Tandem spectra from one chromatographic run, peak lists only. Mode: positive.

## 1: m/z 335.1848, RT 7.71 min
335.1840 <100.0>
317.1740 <60.4>
317.2110 <51.3>
271.1690 <41.3>
289.1796 <40.3>
299.1636 <38.1>
299.1999 <32.9>
133.1012 <28.5>
159.1167 <27.1>
173.1322 <26.9>

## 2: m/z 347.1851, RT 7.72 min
347.1841 <100.0>
329.1745 <46.6>
283.1687 <32.4>
301.1790 <24.7>
311.1637 <23.6>
135.0803 <19.7>
145.1010 <16.7>
119.0854 <15.8>
107.0854 <15.8>
157.1009 <15.1>

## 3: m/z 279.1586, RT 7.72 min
261.1479 <100.0>
279.1584 <94.6>
233.1532 <48.8>
149.0233 <31.7>
219.1376 <30.8>
159.1166 <27.5>
201.1272 <23.1>
187.1120 <23.1>
215.1432 <23.1>
145.1013 <22.8>

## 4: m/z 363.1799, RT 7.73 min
363.1782 <100.0>
345.1693 <62.7>
299.1637 <31.5>
327.1583 <22.8>
95.0853 <22.8>
271.1691 <22.3>
303.1582 <22.0>
317.1743 <21.9>
285.1483 <21.6>
109.1013 <21.2>

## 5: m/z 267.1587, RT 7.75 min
267.1577 <100.0>
207.1378 <93.6>
235.1326 <79.2>
217.1221 <41.1>
249.1476 <40.1>
189.1271 <32.3>
222.1850 <30.6>
193.1221 <30.1>
97.0647 <29.8>
165.0910 <28.3>

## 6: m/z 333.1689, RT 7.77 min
333.1679 <100.0>
315.1582 <46.0>
287.1639 <43.0>
109.1011 <33.9>
269.1534 <30.4>
315.1950 <29.9>
107.0854 <19.8>
161.0959 <19.3>
135.0803 <19.3>
119.0853 <19.2>

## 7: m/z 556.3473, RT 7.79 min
556.3511 <100.0>
538.3380 <54.0>
107.0854 <16.6>
121.1011 <14.4>
95.0853 <14.1>
119.0856 <13.8>
230.1391 <13.4>
464.3368 <12.5>
109.1011 <11.6>
159.1168 <11.6>

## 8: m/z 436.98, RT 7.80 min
144.9872 <100.0>
113.0596 <17.1>
180.9638 <12.4>
146.9762 <8.7>
96.9608 <5.0>
109.0108 <4.5>
325.0058 <4.1>
186.9976 <3.5>
119.0853 <3.5>
110.0184 <3.3>

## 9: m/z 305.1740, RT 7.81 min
305.1736 <100.0>
287.1637 <50.8>
245.1533 <33.1>
259.1692 <32.0>
296.1927 <21.3>
269.1534 <20.0>
171.1165 <18.8>
241.1582 <18.8>
151.0753 <18.6>
159.1169 <18.6>

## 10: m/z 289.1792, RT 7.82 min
151.0752 <100.0>
289.1793 <55.9>
109.0647 <54.6>
271.1690 <28.7>
109.1012 <24.1>
95.0491 <17.1>
145.1012 <16.3>
229.1587 <15.9>
231.1377 <13.2>
243.1736 <12.9>

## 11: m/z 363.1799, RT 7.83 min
363.1780 <100.0>
345.1687 <46.6>
299.1636 <33.4>
345.2062 <29.3>
133.1008 <22.4>
285.1479 <22.2>
327.1579 <21.8>
157.1008 <21.7>
95.0854 <21.4>
107.0856 <20.4>

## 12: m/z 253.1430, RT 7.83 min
207.1377 <100.0>
253.1427 <86.2>
197.0806 <54.3>
235.1326 <42.1>
179.0702 <29.3>
221.1169 <24.7>
193.1223 <23.9>
109.0647 <22.0>
151.0750 <21.5>
127.0753 <20.4>

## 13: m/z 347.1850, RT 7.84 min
347.1833 <100.0>
329.1737 <49.1>
283.1689 <28.5>
301.1789 <23.3>
311.1637 <21.6>
107.0853 <17.4>
119.0854 <17.1>
133.1009 <15.9>
121.1009 <15.8>
287.1636 <15.7>

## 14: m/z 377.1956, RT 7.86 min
377.1936 <100.0>
359.1850 <37.4>
341.1739 <19.0>
313.1788 <19.0>
95.0854 <18.2>
107.0856 <18.0>
133.1012 <16.9>
81.0700 <16.0>
157.1011 <15.7>
119.0857 <15.4>

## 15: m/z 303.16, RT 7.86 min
303.1580 <100.0>
285.1483 <30.4>
257.1535 <28.6>
243.1376 <26.4>
285.1844 <19.9>
119.0856 <19.8>
157.1014 <16.3>
171.1168 <16.0>
159.1170 <15.7>
145.1013 <15.6>

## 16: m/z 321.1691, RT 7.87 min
321.1679 <100.0>
303.1585 <40.9>
257.1537 <25.7>
275.1640 <24.6>
243.1379 <22.3>
261.1480 <21.4>
107.0855 <20.4>
145.1011 <19.1>
285.1483 <18.4>
187.1116 <17.3>

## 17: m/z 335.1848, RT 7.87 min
335.1837 <100.0>
317.1742 <44.1>
271.1690 <27.1>
299.1637 <26.7>
107.0855 <23.5>
133.1012 <22.7>
289.1793 <21.9>
317.2305 <21.8>
123.0806 <21.1>
145.1012 <19.5>

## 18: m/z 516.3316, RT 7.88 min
516.3319 <100.0>
498.3207 <55.3>
266.1747 <31.4>
416.2791 <10.9>
135.0802 <5.0>
438.3004 <4.3>
167.1065 <3.4>
149.0964 <3.3>
133.1015 <2.8>
107.0854 <2.8>

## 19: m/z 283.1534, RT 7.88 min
125.0960 <100.0>
223.1326 <76.9>
107.0855 <48.3>
181.1222 <41.7>
205.1222 <31.6>
149.0597 <25.7>
141.0544 <23.6>
85.0284 <20.8>
139.0753 <19.9>
83.0856 <18.8>

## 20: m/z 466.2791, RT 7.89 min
448.2692 <100.0>
466.2810 <65.8>
102.0548 <17.9>
84.0444 <12.3>
234.1487 <11.8>
124.0755 <9.7>
142.0863 <8.1>
222.1483 <4.5>
81.0701 <4.2>
119.0853 <3.8>

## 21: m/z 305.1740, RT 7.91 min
305.1737 <100.0>
287.1638 <50.5>
245.1533 <27.9>
259.1685 <21.5>
163.0754 <17.9>
161.0961 <17.3>
157.1010 <17.2>
145.1008 <17.0>
185.1321 <16.6>
159.1167 <15.5>

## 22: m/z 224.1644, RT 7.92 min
224.1644 <100.0>
206.1538 <71.6>
164.1067 <23.5>
152.1068 <5.0>
178.1221 <5.0>
163.0991 <4.0>
150.0910 <3.4>
136.0756 <2.4>
180.1380 <2.1>
150.0266 <1.9>

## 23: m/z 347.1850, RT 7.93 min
347.1841 <100.0>
329.1744 <38.0>
301.1791 <26.7>
283.1686 <19.6>
291.1218 <17.5>
119.0855 <16.8>
311.1627 <15.6>
171.1166 <15.4>
287.1636 <14.4>
269.1531 <14.0>

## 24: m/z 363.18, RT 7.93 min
363.1778 <100.0>
345.1687 <38.8>
299.1637 <32.1>
327.1584 <24.5>
271.1686 <23.4>
317.1725 <22.8>
119.0857 <22.6>
157.1008 <22.4>
285.1480 <21.8>
123.0800 <21.1>

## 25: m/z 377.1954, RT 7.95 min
377.1939 <100.0>
359.1849 <41.5>
341.1750 <25.3>
313.1795 <24.6>
107.0856 <22.9>
131.0851 <20.5>
299.1639 <20.1>
119.0853 <19.6>
331.1910 <19.6>
95.0857 <19.5>

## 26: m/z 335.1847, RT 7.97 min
335.1840 <100.0>
317.1758 <45.0>
317.2109 <37.0>
159.1168 <28.5>
271.1691 <27.1>
173.1321 <26.2>
133.1011 <26.0>
243.1370 <25.4>
95.0855 <24.9>
119.0853 <24.1>

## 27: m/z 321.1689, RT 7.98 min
321.1681 <100.0>
303.1586 <59.0>
257.1532 <36.6>
275.1638 <36.2>
261.1487 <29.1>
285.1480 <26.6>
159.1166 <25.7>
303.1947 <25.5>
107.0853 <25.3>
243.1373 <25.0>

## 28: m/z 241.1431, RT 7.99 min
121.1011 <100.0>
135.1167 <96.5>
163.1116 <60.5>
241.1424 <57.5>
205.1222 <55.4>
181.1222 <52.6>
223.1325 <42.0>
125.0961 <39.3>
107.0854 <36.7>
177.1272 <27.4>

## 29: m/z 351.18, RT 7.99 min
351.1779 <100.0>
333.1686 <91.0>
119.0856 <52.1>
121.1009 <50.8>
145.1009 <50.3>
287.1639 <47.3>
107.0852 <46.6>
333.2058 <45.9>
109.1012 <45.7>
95.0856 <43.7>

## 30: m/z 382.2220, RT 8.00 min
347.1852 <100.0>
365.1957 <51.4>
301.1791 <23.6>
291.1948 <19.2>
273.1844 <18.7>
319.1895 <18.4>
195.1378 <8.5>
147.1167 <8.4>
217.1221 <7.5>
283.1682 <7.3>
